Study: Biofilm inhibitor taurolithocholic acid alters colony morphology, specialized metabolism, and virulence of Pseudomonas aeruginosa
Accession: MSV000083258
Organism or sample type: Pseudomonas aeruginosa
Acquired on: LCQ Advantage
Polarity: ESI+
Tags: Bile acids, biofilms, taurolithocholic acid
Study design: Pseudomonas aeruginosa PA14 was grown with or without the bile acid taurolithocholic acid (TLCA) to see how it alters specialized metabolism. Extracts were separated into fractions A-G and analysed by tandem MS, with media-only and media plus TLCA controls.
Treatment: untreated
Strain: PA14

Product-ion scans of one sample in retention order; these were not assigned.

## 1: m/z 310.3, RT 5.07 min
103.8; 65 / 125.3; 15 / 129.0; 17 / 147.1; 27 / 181.2; 17 / 198.7; 14 / 228.8; 18 / 235.7; 23 / 244.5; 100 / 263.6; 20 / 267.3; 11 / 276.8; 18 / 286.1; 88 / 286.8; 10 / 292.8; 28 / 295.1; 30 / 299.8; 33 / 301.6; 45

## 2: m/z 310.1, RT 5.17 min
103.8; 100 / 146.8; 27 / 198.9; 41 / 221.9; 35 / 226.1; 13 / 235.3; 15 / 244.3; 61 / 245.0; 39 / 263.6; 31 / 276.9; 17 / 277.7; 15 / 282.6; 10 / 286.1; 40 / 287.2; 12 / 295.5; 29 / 300.2; 22 / 301.4; 16 / 310.1; 26

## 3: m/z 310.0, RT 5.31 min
101.0; 24 / 103.7; 83 / 104.5; 28 / 146.9; 29 / 181.0; 35 / 198.8; 100 / 226.1; 22 / 226.9; 35 / 228.7; 32 / 244.2; 100 / 254.9; 81 / 256.9; 33 / 276.8; 46 / 282.6; 58 / 286.1; 96 / 286.8; 31 / 301.5; 42 / 310.4; 52

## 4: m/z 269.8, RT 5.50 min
92.9; 3 / 133.7; 2 / 134.3; 6 / 150.9; 4 / 158.1; 3 / 209.9; 13 / 211.1; 48 / 223.0; 8 / 225.1; 4 / 228.9; 3 / 235.8; 5 / 240.1; 7 / 243.9; 3 / 250.8; 2 / 251.9; 2 / 253.1; 100 / 268.2; 12 / 270.1; 40

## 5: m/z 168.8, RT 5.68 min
104.4; 10 / 106.0; 11 / 112.7; 5 / 122.6; 4 / 126.9; 4 / 133.1; 9 / 135.0; 3 / 136.8; 22 / 140.8; 7 / 149.8; 6 / 150.7; 100 / 151.4; 7 / 154.6; 21 / 169.1; 59

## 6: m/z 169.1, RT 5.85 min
106.8; 10 / 122.3; 4 / 150.7; 100 / 151.7; 3 / 154.3; 12 / 169.2; 56

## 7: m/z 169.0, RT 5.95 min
92.5; 7 / 95.1; 5 / 104.9; 3 / 106.9; 17 / 112.8; 11 / 123.2; 6 / 124.8; 7 / 125.8; 5 / 131.5; 18 / 132.6; 5 / 141.1; 5 / 149.9; 14 / 150.8; 67 / 154.7; 5 / 169.2; 100

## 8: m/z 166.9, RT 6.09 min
81.1; 12 / 96.9; 11 / 104.8; 33 / 106.7; 7 / 120.0; 74 / 120.6; 55 / 122.8; 12 / 124.9; 10 / 132.7; 36 / 134.6; 100 / 138.6; 16 / 148.8; 43 / 151.4; 8 / 152.6; 59

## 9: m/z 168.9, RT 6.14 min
70.9; 3 / 107.2; 10 / 108.8; 10 / 123.0; 6 / 133.4; 4 / 150.7; 100 / 151.6; 3 / 154.6; 5 / 169.1; 36

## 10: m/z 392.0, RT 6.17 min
112.2; 2 / 149.0; 100 / 166.7; 24 / 167.8; 6 / 260.3; 19 / 261.6; 3 / 278.8; 70 / 279.7; 11 / 318.7; 3 / 320.5; 3 / 328.0; 2 / 347.0; 2 / 359.4; 5 / 361.0; 2 / 368.5; 2 / 373.1; 3 / 377.8; 2

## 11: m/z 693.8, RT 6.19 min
392.9; 19 / 564.1; 100 / 594.3; 3 / 604.7; 19 / 652.3; 11 / 673.5; 5 / 675.6; 60

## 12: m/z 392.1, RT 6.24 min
112.7; 9 / 147.1; 3 / 149.0; 100 / 149.9; 15 / 166.8; 47 / 167.7; 7 / 258.8; 3 / 259.6; 9 / 260.6; 17 / 261.4; 7 / 278.2; 12 / 278.8; 58 / 279.7; 11 / 304.4; 9 / 310.9; 4 / 328.0; 3 / 378.5; 9 / 391.8; 5

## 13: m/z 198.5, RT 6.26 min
66.5; 26 / 98.8; 48 / 122.7; 38 / 126.5; 38 / 128.5; 7 / 134.4; 18 / 139.8; 37 / 142.7; 52 / 162.8; 16 / 163.7; 24 / 165.4; 100 / 166.9; 64 / 179.7; 24 / 180.8; 21 / 183.6; 78 / 184.9; 37 / 195.7; 62

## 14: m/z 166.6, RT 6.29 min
104.7; 18 / 110.6; 10 / 119.9; 36 / 120.9; 12 / 133.6; 20 / 134.4; 14 / 135.0; 7 / 137.9; 36 / 138.7; 20 / 147.6; 17 / 148.5; 100 / 149.4; 48 / 151.3; 27 / 152.6; 42 / 166.8; 28

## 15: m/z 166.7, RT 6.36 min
104.9; 22 / 106.0; 15 / 112.6; 12 / 119.9; 46 / 121.0; 2 / 134.8; 100 / 137.9; 11 / 138.9; 5 / 148.7; 30 / 149.4; 20 / 152.5; 68

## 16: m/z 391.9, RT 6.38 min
112.5; 6 / 149.0; 100 / 150.0; 6 / 166.7; 61 / 260.0; 6 / 260.7; 14 / 278.8; 69 / 279.8; 4 / 320.1; 5

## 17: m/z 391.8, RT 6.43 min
112.6; 4 / 149.0; 100 / 150.0; 4 / 166.1; 3 / 166.8; 50 / 180.9; 3 / 259.9; 4 / 260.5; 18 / 261.7; 3 / 278.7; 55 / 279.6; 6 / 323.9; 3 / 381.4; 2

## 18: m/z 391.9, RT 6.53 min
112.2; 3 / 120.8; 2 / 149.0; 100 / 150.0; 3 / 166.7; 54 / 167.7; 3 / 258.3; 3 / 259.8; 4 / 260.6; 12 / 278.7; 54 / 279.8; 8

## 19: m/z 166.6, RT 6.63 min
94.8; 34 / 106.8; 6 / 120.0; 73 / 120.7; 21 / 122.8; 4 / 125.0; 21 / 132.6; 20 / 133.5; 40 / 134.7; 76 / 147.9; 39 / 148.8; 100 / 151.0; 42 / 152.5; 29 / 166.2; 47

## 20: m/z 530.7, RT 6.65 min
180.9; 20 / 241.9; 15 / 286.0; 46 / 287.2; 4 / 376.1; 15 / 376.8; 56 / 485.0; 100 / 485.9; 88 / 511.9; 11

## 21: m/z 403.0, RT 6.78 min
257.8; 9 / 300.8; 3 / 308.8; 7 / 312.7; 11 / 313.8; 8 / 322.4; 3 / 339.6; 3 / 361.6; 4 / 364.6; 5 / 370.6; 3 / 383.6; 3 / 384.9; 100 / 386.0; 15 / 388.1; 11 / 402.9; 23

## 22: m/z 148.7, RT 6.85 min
58.3; 2 / 104.8; 5 / 116.6; 100 / 130.7; 29 / 134.6; 33 / 148.6; 5

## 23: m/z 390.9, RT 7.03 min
112.7; 2 / 149.0; 100 / 166.8; 60 / 251.0; 2 / 260.3; 19 / 277.8; 3 / 278.7; 59 / 375.1; 2 / 378.5; 2

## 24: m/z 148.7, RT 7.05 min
71.6; 27 / 102.0; 4 / 116.6; 100 / 120.8; 6 / 129.3; 14 / 130.6; 85 / 134.6; 52

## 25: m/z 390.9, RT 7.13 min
112.7; 3 / 149.0; 100 / 166.7; 70 / 259.7; 2 / 260.5; 22 / 278.7; 77

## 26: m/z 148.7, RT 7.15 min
106.3; 4 / 112.8; 5 / 115.6; 3 / 116.6; 100 / 130.9; 12 / 134.3; 30 / 148.6; 4

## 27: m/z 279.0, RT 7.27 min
148.9; 45 / 166.5; 11 / 173.7; 12 / 204.6; 100 / 236.3; 33 / 242.2; 6 / 243.5; 22 / 246.6; 29 / 252.0; 5 / 264.5; 16 / 266.6; 5 / 268.4; 61

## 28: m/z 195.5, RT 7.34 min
84.8; 16 / 109.1; 15 / 111.0; 3 / 132.7; 5 / 150.8; 32 / 152.7; 11 / 162.7; 73 / 163.7; 82 / 177.0; 41 / 179.9; 26 / 180.7; 100 / 181.5; 22

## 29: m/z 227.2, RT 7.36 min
80.9; 19 / 113.8; 13 / 120.7; 7 / 156.3; 11 / 170.3; 4 / 190.8; 19 / 194.3; 21 / 194.9; 6 / 208.4; 14 / 209.1; 33 / 226.9; 100

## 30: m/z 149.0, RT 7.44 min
107.7; 9 / 116.7; 100 / 119.4; 3 / 121.1; 7 / 130.0; 20 / 131.5; 4 / 134.5; 13 / 147.0; 2 / 148.6; 28

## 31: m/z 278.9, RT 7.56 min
149.0; 24 / 166.7; 52 / 180.4; 6 / 201.9; 12 / 204.5; 100 / 222.9; 11 / 246.8; 2 / 248.6; 10 / 250.8; 13 / 264.8; 24 / 278.7; 15

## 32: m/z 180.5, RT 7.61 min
105.0; 18 / 105.6; 6 / 109.0; 2 / 123.1; 22 / 133.6; 6 / 148.9; 17 / 152.0; 33 / 162.8; 100 / 180.5; 10

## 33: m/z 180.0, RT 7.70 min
105.0; 56 / 106.0; 5 / 117.9; 15 / 133.3; 17 / 149.8; 12 / 150.8; 8 / 161.1; 17 / 162.8; 100 / 179.8; 26

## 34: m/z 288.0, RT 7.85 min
195.0; 3 / 196.1; 11 / 234.5; 13 / 240.4; 5 / 242.2; 13 / 259.1; 10 / 270.9; 27 / 274.1; 25 / 278.5; 10 / 288.0; 100

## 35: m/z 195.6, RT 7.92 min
56.9; 13 / 78.9; 8 / 132.7; 15 / 149.2; 8 / 162.6; 31 / 163.7; 100 / 166.8; 16 / 176.8; 3 / 177.9; 7 / 180.5; 28 / 181.5; 24

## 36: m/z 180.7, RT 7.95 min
81.2; 8 / 104.8; 5 / 122.7; 75 / 133.8; 3 / 135.1; 9 / 148.5; 40 / 162.2; 11 / 162.8; 100 / 166.7; 16

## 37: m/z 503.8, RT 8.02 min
220.9; 31 / 234.6; 51 / 293.0; 67 / 296.6; 11 / 309.0; 36 / 322.7; 27 / 367.2; 4 / 380.8; 13 / 399.0; 23 / 428.2; 21 / 468.7; 7 / 483.3; 19 / 486.4; 20 / 487.1; 100

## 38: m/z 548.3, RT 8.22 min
176.7; 8 / 190.8; 8 / 278.4; 3 / 320.1; 14 / 324.8; 3 / 341.1; 6 / 383.0; 5 / 385.3; 8 / 395.7; 10 / 410.9; 4 / 424.7; 3 / 473.2; 8 / 480.4; 5 / 500.2; 13 / 505.9; 4 / 513.2; 5 / 518.8; 5 / 531.1; 100

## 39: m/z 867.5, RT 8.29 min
304.3; 19 / 316.9; 29 / 334.8; 22 / 336.7; 10 / 352.7; 37 / 365.5; 17 / 445.6; 19 / 475.0; 89 / 476.2; 77 / 479.5; 18 / 488.5; 12 / 491.7; 88 / 492.7; 100 / 493.9; 35 / 503.2; 43 / 504.7; 9 / 647.2; 16 / 663.8; 36

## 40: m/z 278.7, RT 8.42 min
128.6; 9 / 148.8; 32 / 166.6; 83 / 204.5; 31 / 205.8; 7 / 229.1; 20 / 231.8; 14 / 232.9; 100 / 262.4; 5 / 263.5; 25 / 264.4; 27

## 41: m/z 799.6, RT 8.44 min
286.7; 31 / 460.1; 4 / 540.9; 37 / 544.1; 39 / 764.6; 100 / 781.0; 25

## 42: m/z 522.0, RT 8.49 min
222.0; 11 / 238.6; 6 / 251.8; 4 / 287.8; 15 / 333.2; 22 / 334.0; 4 / 342.7; 12 / 350.9; 16 / 365.9; 17 / 380.8; 5 / 390.3; 5 / 395.3; 84 / 409.6; 100

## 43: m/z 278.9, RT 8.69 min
144.9; 12 / 148.9; 100 / 149.6; 3 / 165.5; 6 / 166.9; 18 / 188.5; 6 / 203.8; 17 / 204.6; 82 / 246.3; 9 / 251.2; 15 / 252.7; 4 / 260.9; 3 / 264.3; 16

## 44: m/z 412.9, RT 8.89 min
170.6; 10 / 264.3; 24 / 266.3; 6 / 301.0; 15 / 301.8; 7 / 303.7; 7 / 323.0; 6 / 326.9; 10 / 362.9; 46 / 375.9; 10 / 376.7; 8 / 383.1; 62 / 384.1; 14 / 392.0; 12 / 395.2; 17 / 395.9; 5 / 403.4; 6 / 413.1; 100

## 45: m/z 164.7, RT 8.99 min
68.6; 4 / 72.7; 7 / 89.8; 8 / 101.0; 3 / 104.7; 11 / 108.0; 16 / 117.6; 13 / 132.6; 100 / 133.5; 31 / 146.7; 5 / 149.5; 32 / 150.6; 32 / 164.9; 11

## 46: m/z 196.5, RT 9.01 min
96.1; 4 / 136.9; 4 / 150.8; 3 / 163.7; 100 / 180.6; 11 / 181.6; 46 / 182.4; 5

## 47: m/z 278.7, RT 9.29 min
148.8; 60 / 204.8; 100 / 216.8; 19 / 222.4; 11 / 237.1; 22 / 240.9; 8 / 259.7; 19 / 260.6; 27 / 263.4; 16 / 264.7; 2 / 279.0; 29

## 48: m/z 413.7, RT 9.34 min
199.2; 30 / 239.5; 100 / 266.7; 19 / 298.1; 53 / 300.9; 39 / 326.6; 21 / 339.1; 16 / 340.0; 62 / 353.9; 25 / 364.1; 28 / 369.3; 77 / 384.7; 75 / 387.8; 21 / 397.0; 53 / 400.7; 38

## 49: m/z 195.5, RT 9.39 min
88.6; 20 / 119.9; 6 / 132.9; 15 / 150.8; 21 / 162.4; 100 / 163.5; 19 / 165.7; 18 / 166.8; 14 / 169.9; 5 / 177.1; 27 / 178.9; 4 / 180.2; 13 / 180.8; 10 / 192.8; 6

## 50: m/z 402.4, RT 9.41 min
115.9; 5 / 238.9; 6 / 318.9; 22 / 358.8; 34 / 360.3; 8 / 381.7; 100 / 383.8; 36 / 384.7; 18

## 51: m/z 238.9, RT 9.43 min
148.8; 9 / 162.7; 100 / 179.5; 5 / 208.9; 3 / 210.3; 8 / 221.7; 13 / 224.7; 9

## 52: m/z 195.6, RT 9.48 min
132.7; 19 / 152.8; 14 / 162.7; 39 / 163.7; 100 / 164.7; 18 / 177.0; 37 / 179.9; 4 / 181.4; 39 / 192.6; 23

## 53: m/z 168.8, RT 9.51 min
58.7; 10 / 106.8; 19 / 108.8; 5 / 122.6; 3 / 132.9; 16 / 135.6; 12 / 136.8; 13 / 150.8; 100 / 154.7; 12 / 168.8; 9

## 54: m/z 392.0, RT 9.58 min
149.0; 100 / 149.9; 11 / 166.8; 73 / 167.8; 7 / 180.4; 4 / 260.2; 14 / 260.8; 7 / 261.4; 4 / 278.0; 3 / 278.7; 66 / 279.6; 9

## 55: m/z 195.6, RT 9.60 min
88.7; 15 / 119.9; 12 / 120.9; 8 / 149.6; 19 / 159.1; 8 / 159.8; 29 / 162.6; 54 / 163.7; 100 / 165.6; 6 / 167.0; 8 / 176.9; 20 / 177.8; 14 / 178.8; 16 / 180.3; 52 / 181.6; 57 / 192.6; 10 / 195.7; 13

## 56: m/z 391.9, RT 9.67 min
112.7; 4 / 149.0; 100 / 149.9; 11 / 162.9; 2 / 166.7; 45 / 167.8; 2 / 260.5; 12 / 261.5; 3 / 278.7; 77 / 279.7; 10

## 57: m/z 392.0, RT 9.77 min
111.9; 2 / 149.0; 100 / 150.0; 7 / 166.7; 65 / 260.4; 24 / 278.2; 6 / 278.8; 47 / 279.7; 12 / 363.3; 3

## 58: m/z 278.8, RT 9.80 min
146.8; 6 / 148.8; 33 / 166.7; 12 / 174.9; 21 / 204.6; 100 / 242.9; 6 / 246.5; 13 / 249.7; 11 / 252.5; 11 / 260.9; 26 / 264.2; 24 / 276.0; 28 / 278.6; 4

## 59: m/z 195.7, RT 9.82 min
97.2; 8 / 121.7; 10 / 132.6; 5 / 159.5; 4 / 162.4; 29 / 163.7; 100 / 166.6; 3 / 176.9; 12 / 177.8; 6 / 178.8; 3 / 181.0; 16 / 181.7; 8 / 186.6; 6 / 192.6; 3

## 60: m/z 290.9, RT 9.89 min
121.0; 11 / 124.5; 10 / 168.0; 19 / 205.1; 9 / 222.5; 15 / 226.9; 100 / 230.8; 13 / 254.6; 43 / 258.1; 4 / 272.1; 7 / 273.1; 14 / 280.8; 32 / 290.9; 39

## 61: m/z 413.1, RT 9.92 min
170.6; 5 / 212.8; 18 / 301.0; 30 / 304.0; 3 / 312.2; 18 / 340.3; 9 / 366.1; 12 / 382.6; 34 / 384.6; 13 / 413.0; 100

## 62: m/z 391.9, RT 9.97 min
112.5; 3 / 148.3; 3 / 149.0; 100 / 149.8; 5 / 166.7; 51 / 167.7; 2 / 260.5; 23 / 278.7; 72 / 279.7; 13 / 299.0; 2 / 321.0; 2 / 391.9; 3

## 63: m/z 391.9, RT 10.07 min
148.3; 3 / 149.0; 100 / 149.9; 3 / 162.9; 3 / 166.7; 62 / 259.1; 2 / 260.6; 6 / 278.7; 52 / 279.6; 8

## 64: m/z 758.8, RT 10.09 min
250.0; 7 / 281.0; 39 / 296.5; 6 / 297.2; 5 / 298.5; 100 / 312.2; 7 / 344.0; 26 / 345.1; 13 / 354.8; 5 / 358.7; 26 / 414.8; 10 / 415.6; 54 / 429.4; 14 / 503.3; 47 / 588.1; 11

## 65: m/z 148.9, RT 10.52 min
72.8; 6 / 105.0; 3 / 106.8; 7 / 116.6; 100 / 119.7; 11 / 130.2; 15 / 132.0; 3 / 133.9; 4 / 134.6; 21

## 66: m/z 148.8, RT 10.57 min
101.7; 4 / 107.0; 15 / 116.5; 100 / 129.8; 13 / 130.6; 22 / 133.2; 7 / 134.3; 15

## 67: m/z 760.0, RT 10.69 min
238.5; 8 / 266.9; 8 / 283.7; 8 / 284.6; 23 / 297.1; 19 / 298.6; 100 / 299.7; 65 / 300.8; 50 / 325.0; 8 / 358.6; 31 / 359.7; 10 / 368.8; 9 / 372.5; 21 / 429.9; 32 / 503.6; 29 / 589.2; 14 / 741.7; 6 / 760.4; 8

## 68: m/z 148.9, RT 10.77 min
95.9; 3 / 102.5; 9 / 104.9; 2 / 115.7; 10 / 116.7; 100 / 129.6; 4 / 130.9; 2 / 134.7; 13

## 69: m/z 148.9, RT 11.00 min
72.8; 9 / 73.8; 6 / 88.8; 2 / 101.5; 4 / 115.9; 16 / 116.7; 100 / 129.5; 5 / 134.5; 53

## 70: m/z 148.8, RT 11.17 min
85.0; 5 / 102.0; 2 / 116.6; 100 / 130.2; 5 / 130.8; 7 / 133.5; 6 / 134.5; 17 / 135.6; 5

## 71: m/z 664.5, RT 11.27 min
248.9; 7 / 267.5; 11 / 328.8; 8 / 410.8; 7 / 438.6; 21 / 482.6; 58 / 512.7; 4 / 526.6; 22 / 581.2; 45 / 594.2; 11 / 639.5; 10 / 647.1; 100 / 649.9; 22 / 664.1; 3

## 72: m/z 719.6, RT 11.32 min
283.9; 34 / 488.1; 30 / 499.0; 100 / 571.8; 47 / 575.3; 21 / 604.0; 23 / 678.2; 16 / 686.8; 57

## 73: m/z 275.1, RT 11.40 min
106.8; 6 / 124.8; 8 / 134.1; 16 / 149.0; 21 / 159.9; 4 / 174.0; 4 / 177.0; 82 / 187.9; 8 / 198.2; 5 / 199.8; 7 / 218.5; 3 / 230.0; 5 / 239.9; 17 / 245.0; 2 / 245.8; 2 / 246.9; 3 / 257.0; 100 / 258.0; 50

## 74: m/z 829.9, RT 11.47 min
301.7; 17 / 330.7; 29 / 407.7; 24 / 553.0; 20 / 600.3; 4 / 639.8; 6 / 641.8; 30 / 657.0; 14 / 692.9; 18 / 758.0; 28 / 759.2; 9 / 762.5; 11 / 764.4; 17 / 766.0; 17 / 778.8; 29 / 807.2; 13 / 811.9; 100
